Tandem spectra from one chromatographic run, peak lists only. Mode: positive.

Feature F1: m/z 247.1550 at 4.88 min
MZ, abundance
89.022, 58
95.083, 53
101.985, 43
123.047, 45
124.092, 54
145.079, 43
151.117, 100
178.981, 50
193.122, 55
201.152, 58
216.119, 65
231.078, 46
231.214, 50
243.122, 48

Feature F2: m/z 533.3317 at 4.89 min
MZ, abundance
143.105, 43
155.124, 44
171.103, 91
227.131, 64
262.213, 44
337.101, 63
355.206, 73
373.222, 48
373.277, 59
387.239, 74
497.311, 61
515.319, 100
517.318, 43
531.293, 78

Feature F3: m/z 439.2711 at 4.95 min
MZ, abundance
95.085, 61
97.030, 41
114.095, 41
142.059, 43
222.231, 41
239.149, 42
240.085, 47
318.278, 61
320.296, 82
332.159, 42
340.199, 59
348.269, 41
423.354, 69
439.267, 100

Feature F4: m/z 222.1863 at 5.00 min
MZ, abundance
101.095, 8
125.079, 8
149.031, 9
159.081, 6
161.098, 6
177.053, 12
177.093, 6
178.918, 7
185.110, 8
198.962, 7
200.094, 7
209.073, 6
212.012, 6
222.186, 100

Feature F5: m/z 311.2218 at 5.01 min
MZ, abundance
99.083, 54
107.083, 65
121.101, 95
131.095, 53
179.157, 48
257.191, 71
275.203, 100
277.217, 65
278.222, 49
293.209, 91
293.246, 59
294.212, 82
295.222, 60
309.170, 67

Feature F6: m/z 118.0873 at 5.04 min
MZ, abundance
117.070, 25
117.104, 26
118.068, 42
118.089, 100
118.124, 44

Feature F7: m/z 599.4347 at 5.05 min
MZ, abundance
99.081, 25
117.093, 100
143.108, 23
167.106, 24
175.134, 57
227.130, 27
233.176, 47
281.153, 24
291.219, 31
349.253, 42
415.231, 23
519.346, 26
579.314, 24
599.438, 52

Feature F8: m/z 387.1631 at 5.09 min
MZ, abundance
117.040, 9
136.924, 24
154.935, 11
167.107, 10
175.098, 10
293.207, 10
305.108, 10
323.122, 15
341.131, 100
353.236, 12
359.142, 34
364.150, 40
368.241, 10
382.162, 9

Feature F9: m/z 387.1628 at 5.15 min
MZ, abundance
105.035, 29
136.922, 86
156.111, 20
163.076, 22
219.174, 20
245.137, 32
305.109, 37
323.122, 39
341.130, 100
342.137, 39
359.140, 54
360.142, 24
364.146, 34
385.220, 20

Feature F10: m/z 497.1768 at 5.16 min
MZ, abundance
107.087, 18
109.068, 8
177.093, 9
183.101, 10
228.132, 9
233.081, 12
270.262, 9
277.067, 13
331.255, 11
339.217, 8
477.326, 10
479.316, 8
480.302, 8
497.176, 100

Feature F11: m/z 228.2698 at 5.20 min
MZ, abundance
82.025, 3
99.083, 5
109.103, 6
121.100, 3
123.121, 4
127.113, 3
129.120, 3
135.117, 3
149.062, 4
149.131, 6
177.980, 4
209.155, 3
211.165, 3
228.270, 100

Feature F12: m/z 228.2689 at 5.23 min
MZ, abundance
99.046, 7
109.103, 14
111.081, 7
123.078, 7
127.109, 9
131.086, 9
137.098, 14
149.059, 15
153.094, 9
173.131, 9
209.154, 11
209.193, 17
210.152, 8
228.270, 100

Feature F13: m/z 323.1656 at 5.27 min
MZ, abundance
107.087, 10
119.084, 13
121.070, 11
135.115, 12
151.075, 9
170.084, 10
177.091, 11
185.098, 11
259.168, 21
259.198, 9
304.187, 14
321.200, 9
321.242, 14
323.165, 100

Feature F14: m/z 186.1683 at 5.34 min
MZ, abundance
93.072, 13
116.091, 14
121.100, 15
123.083, 15
127.059, 17
128.106, 24
142.125, 29
144.103, 16
154.133, 15
155.032, 15
161.126, 14
166.848, 16
168.142, 18
186.167, 100

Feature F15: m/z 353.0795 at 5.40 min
MZ, abundance
95.087, 11
105.038, 12
150.075, 11
171.115, 12
179.069, 12
179.088, 13
186.066, 14
217.160, 11
219.101, 14
289.255, 11
291.138, 11
293.207, 16
343.699, 12
353.079, 100

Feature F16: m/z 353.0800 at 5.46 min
MZ, abundance
93.072, 12
98.062, 11
105.039, 12
159.113, 11
173.076, 12
219.163, 12
239.143, 12
291.240, 15
305.242, 13
319.226, 16
333.148, 13
337.241, 21
351.218, 16
353.081, 100

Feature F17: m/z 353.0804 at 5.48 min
MZ, abundance
91.056, 22
95.087, 26
141.105, 29
151.115, 28
160.990, 22
165.088, 32
185.134, 24
235.172, 24
243.215, 23
277.178, 22
333.156, 25
351.169, 34
351.221, 24
353.079, 100

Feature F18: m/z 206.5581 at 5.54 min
MZ, abundance
105.036, 100
107.035, 18
133.103, 15
146.998, 16
149.066, 16
160.992, 39
161.993, 15
179.001, 19
185.151, 15
187.122, 15
195.019, 17
195.050, 83
197.012, 37
204.054, 15

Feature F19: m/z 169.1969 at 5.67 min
MZ, abundance
83.051, 81
85.100, 62
93.070, 67
101.025, 81
108.082, 85
109.031, 73
111.043, 100
121.066, 77
141.093, 70
149.951, 56
151.107, 78
163.934, 33

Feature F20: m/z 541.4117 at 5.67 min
MZ, abundance
87.045, 100
99.079, 55
99.117, 50
143.107, 47
145.098, 37
169.196, 75
203.126, 49
231.233, 70
369.226, 68
503.336, 54
505.317, 41
523.363, 36
525.398, 47
539.354, 41

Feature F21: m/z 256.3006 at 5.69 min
MZ, abundance
81.072, 21
83.089, 18
93.070, 18
95.086, 25
97.102, 17
109.102, 16
113.136, 14
129.095, 18
149.135, 21
163.146, 18
219.212, 15
237.223, 34
239.146, 14
256.301, 100

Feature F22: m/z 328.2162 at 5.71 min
MZ, abundance
105.034, 9
119.051, 28
120.056, 12
125.064, 7
149.060, 72
149.091, 8
150.064, 9
163.077, 100
164.078, 14
231.234, 11
268.267, 29
269.269, 5
295.230, 6
326.341, 5

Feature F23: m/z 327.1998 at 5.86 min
MZ, abundance
91.056, 41
99.122, 22
105.031, 22
137.103, 21
149.064, 25
151.113, 32
156.987, 25
279.116, 21
280.116, 23
291.232, 22
307.263, 38
308.263, 32
325.272, 29
327.199, 100

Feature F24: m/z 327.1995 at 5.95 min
MZ, abundance
91.056, 25
99.077, 14
112.076, 22
117.052, 14
133.101, 22
145.103, 22
163.079, 17
169.162, 14
275.235, 14
307.274, 18
308.263, 13
311.216, 13
325.319, 19
327.198, 100

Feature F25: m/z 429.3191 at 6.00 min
MZ, abundance
97.066, 8
105.034, 7
149.061, 21
150.063, 10
163.076, 36
164.081, 9
181.125, 6
259.091, 5
287.150, 5
308.298, 19
409.255, 9
427.281, 6
427.361, 13
429.320, 100

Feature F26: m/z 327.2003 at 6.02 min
MZ, abundance
91.055, 40
94.992, 29
131.033, 23
151.114, 23
163.075, 48
163.118, 22
167.110, 23
171.011, 52
181.155, 23
185.028, 24
199.049, 23
279.204, 24
291.290, 28
327.202, 100

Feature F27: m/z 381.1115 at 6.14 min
MZ, abundance
130.057, 14
133.094, 13
157.106, 14
161.126, 13
163.110, 22
181.102, 16
219.207, 15
233.086, 14
253.155, 15
307.270, 15
322.316, 20
341.216, 19
363.312, 50
381.110, 100

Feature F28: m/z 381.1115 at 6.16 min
MZ, abundance
135.085, 11
181.123, 13
195.119, 12
206.162, 14
241.204, 13
298.274, 16
303.231, 11
321.243, 11
359.228, 11
359.277, 11
362.222, 14
367.279, 10
379.277, 12
381.110, 100

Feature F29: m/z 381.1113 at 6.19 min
MZ, abundance
95.046, 25
96.109, 24
135.081, 24
149.134, 36
169.162, 24
184.089, 24
233.222, 28
251.069, 26
252.080, 28
350.201, 24
352.268, 28
363.310, 42
364.203, 24
381.112, 100

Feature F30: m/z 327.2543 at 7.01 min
MZ, abundance
77.903, 13
97.103, 13
109.103, 21
123.125, 16
127.115, 29
163.088, 13
173.084, 15
209.213, 14
220.209, 13
237.227, 12
307.265, 39
308.198, 12
309.281, 14
327.255, 100

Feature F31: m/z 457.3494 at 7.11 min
MZ, abundance
109.101, 7
199.127, 4
227.166, 4
231.129, 4
275.242, 6
285.243, 4
317.303, 4
338.291, 4
439.338, 5
443.353, 4
451.316, 4
455.338, 8
455.403, 6
457.350, 100

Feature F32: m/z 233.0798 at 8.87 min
MZ, abundance
115.965, 9
148.996, 7
156.979, 8
166.094, 12
175.143, 7
190.905, 6
190.927, 5
191.050, 8
192.126, 5
199.169, 12
201.068, 12
217.110, 7
218.110, 8
233.080, 100

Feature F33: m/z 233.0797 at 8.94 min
MZ, abundance
111.078, 6
115.965, 7
120.085, 8
190.907, 5
217.145, 5
233.080, 100

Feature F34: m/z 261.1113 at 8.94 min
MZ, abundance
116.838, 10
127.077, 57
138.106, 100
171.068, 70
172.115, 92
176.012, 79
184.093, 75
190.128, 94
203.153, 49
207.136, 48
246.041, 75

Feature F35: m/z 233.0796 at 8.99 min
MZ, abundance
95.048, 7
95.068, 3
159.816, 8
169.975, 5
199.099, 7
204.112, 11
204.192, 1
221.163, 10
233.080, 100

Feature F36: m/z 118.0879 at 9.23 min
MZ, abundance
117.066, 17
117.106, 11
117.960, 13
118.007, 12
118.087, 100
118.106, 14
118.124, 15

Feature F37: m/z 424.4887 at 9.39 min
MZ, abundance
96.053, 4
134.091, 5
137.152, 5
156.079, 4
162.980, 6
180.989, 13
220.223, 5
249.091, 5
322.307, 7
349.182, 5
367.188, 10
381.262, 5
390.705, 6
424.489, 100

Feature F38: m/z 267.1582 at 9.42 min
MZ, abundance
87.982, 11
97.067, 9
127.079, 11
156.949, 11
166.127, 10
207.108, 12
209.081, 14
209.118, 10
211.037, 8
216.226, 12
249.106, 8
249.154, 19
265.184, 10
267.158, 100

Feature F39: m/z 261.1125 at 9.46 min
MZ, abundance
75.026, 5
80.952, 5
138.101, 7
172.117, 7
183.108, 4
198.970, 5
209.884, 6
229.099, 7
231.011, 7
233.100, 4
243.218, 2
244.139, 6
257.886, 5
261.112, 100

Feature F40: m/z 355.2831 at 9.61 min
MZ, abundance
80.946, 7
85.065, 9
114.082, 9
170.964, 9
175.009, 7
195.045, 7
209.121, 9
297.073, 7
303.286, 7
311.166, 8
311.319, 6
353.086, 7
353.219, 7
355.282, 100

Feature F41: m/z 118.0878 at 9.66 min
MZ, abundance
100.086, 14
118.087, 100

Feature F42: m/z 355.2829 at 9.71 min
MZ, abundance
83.083, 9
96.088, 8
99.055, 11
124.085, 8
158.132, 8
178.920, 8
193.121, 8
310.307, 9
311.217, 8
313.952, 8
337.243, 12
339.347, 8
353.296, 8
355.283, 100

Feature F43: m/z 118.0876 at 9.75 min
MZ, abundance
100.110, 11
118.087, 100

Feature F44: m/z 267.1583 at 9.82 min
MZ, abundance
94.953, 21
119.085, 27
123.124, 15
127.984, 19
137.094, 16
144.168, 27
209.119, 27
210.082, 21
228.059, 23
249.148, 47
250.146, 21
250.983, 26
265.187, 28
267.158, 100

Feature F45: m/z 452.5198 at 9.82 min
MZ, abundance
127.110, 8
130.163, 11
228.273, 9
242.283, 12
261.111, 9
267.153, 9
270.318, 33
271.325, 8
287.958, 9
337.107, 13
345.961, 10
383.061, 8
425.377, 9
452.518, 100

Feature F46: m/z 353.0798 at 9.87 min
MZ, abundance
142.939, 28
173.167, 28
175.138, 33
189.006, 35
195.191, 25
209.118, 25
261.188, 28
334.301, 29
335.321, 34
337.268, 28
351.184, 42
351.215, 86
351.265, 26
353.078, 100

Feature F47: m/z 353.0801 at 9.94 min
MZ, abundance
90.991, 55
151.107, 65
158.967, 69
194.038, 51
216.927, 58
226.958, 58
230.021, 72
236.085, 58
294.212, 77
333.242, 51
336.414, 52
351.135, 58
351.235, 86
353.080, 100

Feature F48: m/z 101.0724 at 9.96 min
MZ, abundance
76.937, 16
79.019, 76
79.997, 54
80.995, 21
86.941, 15
88.023, 100
89.004, 36
90.950, 33
94.942, 19
97.012, 15
97.031, 22
98.008, 24
99.005, 23
101.074, 95

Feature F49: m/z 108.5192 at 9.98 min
MZ, abundance
77.997, 11
84.934, 9
84.960, 10
86.007, 61
87.005, 100
88.951, 9
89.011, 13
89.942, 8
91.864, 10
95.075, 9
96.010, 25
98.016, 40
99.017, 10
99.945, 9

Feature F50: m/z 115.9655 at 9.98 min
MZ, abundance
74.938, 10
86.035, 9
88.932, 11
91.999, 7
98.960, 9
99.043, 7
102.943, 6
104.018, 13
105.937, 15
106.940, 7
110.961, 9
113.964, 10
113.989, 10
115.966, 100

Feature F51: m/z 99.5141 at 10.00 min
MZ, abundance
78.002, 11
79.001, 7
87.005, 100
88.006, 13
96.011, 31
97.012, 14
98.009, 7

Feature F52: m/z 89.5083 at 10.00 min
MZ, abundance
78.000, 13
86.007, 5
87.006, 100

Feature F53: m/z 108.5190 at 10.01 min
MZ, abundance
77.001, 13
77.939, 6
77.999, 18
78.013, 6
82.996, 6
86.006, 26
87.005, 100
89.941, 9
95.013, 12
96.011, 42
97.023, 7
98.016, 25
99.017, 22
99.951, 7

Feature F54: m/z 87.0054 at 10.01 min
MZ, abundance
77.002, 15
77.030, 3
84.041, 6
85.006, 9
87.005, 100

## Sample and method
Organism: Homo sapiens
Mass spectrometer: maXis
Preparation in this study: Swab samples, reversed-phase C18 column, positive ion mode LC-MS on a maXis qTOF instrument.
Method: C18 column, positive mode, maXis
Material: skin swab, hand
Project: Surferbiome Morocco
